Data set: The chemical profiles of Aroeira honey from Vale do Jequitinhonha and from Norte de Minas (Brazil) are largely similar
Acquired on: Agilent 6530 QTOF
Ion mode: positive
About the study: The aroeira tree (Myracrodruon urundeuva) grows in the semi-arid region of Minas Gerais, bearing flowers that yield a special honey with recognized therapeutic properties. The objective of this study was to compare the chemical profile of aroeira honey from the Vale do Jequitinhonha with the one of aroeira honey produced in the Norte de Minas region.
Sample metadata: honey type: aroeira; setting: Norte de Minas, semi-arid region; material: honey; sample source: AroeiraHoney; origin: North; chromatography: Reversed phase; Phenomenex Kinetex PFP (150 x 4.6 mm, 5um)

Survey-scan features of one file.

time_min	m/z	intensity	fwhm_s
11.08	104.107	1.1e3	4
11.08	538.322	1.1e3	3
11.08	307.109	1.1e3	5
11.09	397.143	4.6e3	5
11.09	135.117	2.3e3	7
11.09	261.132	2.0e3	9
11.09	109.073	2.0e3	4
11.09	155.108	1.9e3	6
11.09	394.207	1.7e3	3
11.09	341.090	1.6e3	5
11.09	275.093	1.3e3	4
11.09	335.138	1.2e3	9
11.09	389.166	1.2e3	7
11.10	457.207	2.0e3	6
11.10	348.124	1.5e3	13
11.10	382.146	1.5e3	8
11.10	541.253	1.4e3	5
11.10	273.094	1.1e3	16
11.10	291.122	1.1e3	14
11.10	417.207	1.1e3	7
11.10	401.116	4.6e3	9
11.10	281.070	4.5e3	5
11.10	407.129	3.3e3	6
11.10	144.175	2.0e3	30
11.10	325.123	2.0e3	17
11.10	341.094	1.5e3	4
11.10	457.204	1.5e3	4
11.10	351.134	1.4e3	8
11.10	398.152	1.3e3	5
11.10	223.064	1.2e3	7
11.10	417.088	1.1e3	9
11.10	409.144	1.1e3	2
11.11	309.132	3.7e3	5
11.11	128.144	1.2e3	14
11.11	253.104	1.1e3	3
11.11	221.086	1.1e3	3
11.12	127.039	3.0e3	13
11.12	499.087	1.5e3	6
11.12	375.192	1.1e3	4
11.13	150.113	2.9e3	10
11.13	285.132	2.7e3	5
11.13	239.060	1.6e3	4
11.13	279.122	1.2e3	6
11.14	109.028	2.5e3	9
11.14	247.087	2.1e3	8
11.14	293.129	1.7e3	4
11.14	133.065	1.4e3	6
11.14	247.134	1.2e3	5
11.14	256.096	1.1e3	3
11.15	300.197	4.3e3	3
11.15	373.182	2.2e3	8
11.15	245.115	1.3e3	5
11.15	349.185	1.3e3	6
11.15	657.367	2.8e3	4
11.15	444.245	2.0e3	4
11.15	301.197	1.5e3	8
11.15	149.096	1.2e3	4
11.15	289.127	1.2e3	15
11.15	299.109	1.1e3	8
11.15	164.930	1.1e3	5
11.16	401.179	3.9e3	6
11.16	340.178	2.9e3	4
11.16	201.080	1.8e3	7
11.16	167.034	1.7e3	4
11.16	201.125	1.6e3	7
11.16	394.197	1.3e3	5
11.16	147.079	1.2e3	5
11.17	553.283	4.4e3	4
11.17	683.325	3.3e3	3
11.17	362.217	2.2e3	5
11.17	197.117	2.1e3	5
11.17	234.149	1.6e3	15
11.17	331.178	1.4e3	6
11.17	317.122	1.3e3	3
11.17	100.933	1.3e3	6
11.17	243.942	1.3e3	6
11.17	372.171	1.1e3	10
11.18	151.112	2.1e3	6
11.18	167.105	1.2e3	11
11.19	109.075	2.3e3	21
11.19	265.024	1.9e3	28
11.19	182.191	1.7e3	7
11.19	517.225	1.5e3	5
11.19	425.178	1.5e3	7
11.19	305.066	1.4e3	4
11.19	361.149	1.3e3	18
11.19	116.932	1.3e3	7
11.20	347.169	3.3e3	5
11.20	501.188	3.3e3	5
11.20	311.148	2.6e3	4
11.20	283.086	2.4e3	4
11.20	409.149	1.6e3	4
11.20	350.100	1.4e3	15
11.20	343.106	1.4e3	5
11.20	133.064	1.3e3	4
11.20	179.108	1.1e3	9
11.20	329.164	3.9e3	10
11.20	160.991	3.8e3	5
11.20	251.090	2.8e3	5
11.21	263.126	4.4e3	5
11.21	153.091	2.2e3	5
11.21	150.128	1.5e3	20
11.21	114.090	1.2e3	6
11.22	229.141	1.1e3	14
11.23	121.029	3.4e3	5
11.23	317.117	1.2e3	11
11.24	297.241	3.9e3	4
11.24	315.157	3.1e3	7
11.24	279.159	1.8e3	31
11.24	287.146	1.7e3	15
11.24	105.035	1.5e3	10
11.24	313.124	1.1e3	4
11.25	363.113	1.6e3	4
11.25	120.954	1.5e3	24
11.25	335.141	1.4e3	9
11.25	349.180	1.3e3	3
11.25	261.043	1.3e3	6
11.25	303.179	1.2e3	4
11.26	333.152	2.9e3	4
11.26	245.077	1.8e3	5
11.26	118.065	2.6e3	5
11.26	136.113	2.0e3	31
11.26	403.195	1.8e3	9
11.26	144.046	1.8e3	6
11.26	239.125	1.7e3	7
11.26	351.146	1.2e3	3
11.27	144.044	2.6e3	4
11.27	150.124	2.0e3	4
11.27	109.072	1.8e3	6
11.28	253.105	3.0e3	5
11.28	211.065	2.5e3	4
11.28	132.102	2.1e3	12
11.28	116.976	1.5e3	4
11.28	446.800	1.4e3	28
11.28	134.892	1.2e3	4
11.29	419.131	1.9e3	4
11.29	198.185	1.1e3	4
11.29	170.996	1.1e3	16
11.30	244.192	1.6e3	4
11.30	341.268	1.3e3	31
11.31	149.060	1.7e3	6
11.31	373.183	1.7e3	7
11.31	133.926	1.5e3	8
11.31	299.109	1.2e3	6
11.32	267.120	3.4e3	3
11.32	254.079	1.5e3	5
11.32	286.145	1.2e3	5
11.32	110.070	1.1e3	29
11.33	153.130	1.9e3	5
11.33	271.152	1.8e3	6
11.33	364.230	1.7e3	4
11.33	133.928	1.5e3	24
11.33	198.128	1.5e3	21
11.33	309.126	1.5e3	9
11.33	425.162	1.1e3	4
11.34	382.149	1.5e3	17
11.35	362.192	3.2e3	5
11.35	268.120	2.3e3	6
11.35	287.147	1.4e3	3
11.35	227.129	1.1e3	6
11.35	343.143	1.1e3	5
11.36	311.146	2.8e3	6
11.36	325.125	2.0e3	8
11.36	139.112	1.9e3	6
11.36	701.394	1.8e3	4
11.36	283.086	1.8e3	7
11.36	268.066	1.4e3	14
11.37	417.209	1.7e3	16
11.37	100.933	1.6e3	18
11.37	369.063	1.4e3	23
11.37	347.169	3.1e3	8
11.37	127.038	1.3e3	16
11.38	365.107	1.5e3	8
11.38	178.998	1.2e3	5
11.38	295.164	1.1e3	6
11.39	244.942	2.2e3	57
11.39	133.101	2.1e3	12
11.39	239.090	1.7e3	8
11.39	277.105	1.2e3	4
11.39	211.063	1.1e3	3
11.40	235.047	3.3e3	3
11.40	597.309	3.3e3	5
11.40	393.064	3.1e3	3
11.40	427.101	2.1e3	7
11.40	264.056	2.0e3	4
11.40	265.037	1.9e3	3
11.40	210.968	1.9e3	4
11.40	255.115	1.8e3	5
11.40	167.036	1.7e3	52
11.40	248.078	1.6e3	4
11.40	122.130	1.6e3	13
11.40	177.994	1.4e3	5
11.40	237.039	1.2e3	6
11.40	357.106	1.2e3	4
11.40	271.088	1.1e3	5
11.40	250.081	1.1e3	5
11.41	355.103	4.3e3	4
11.41	302.995	3.2e3	5
11.41	255.120	2.7e3	6
11.41	403.129	2.6e3	6
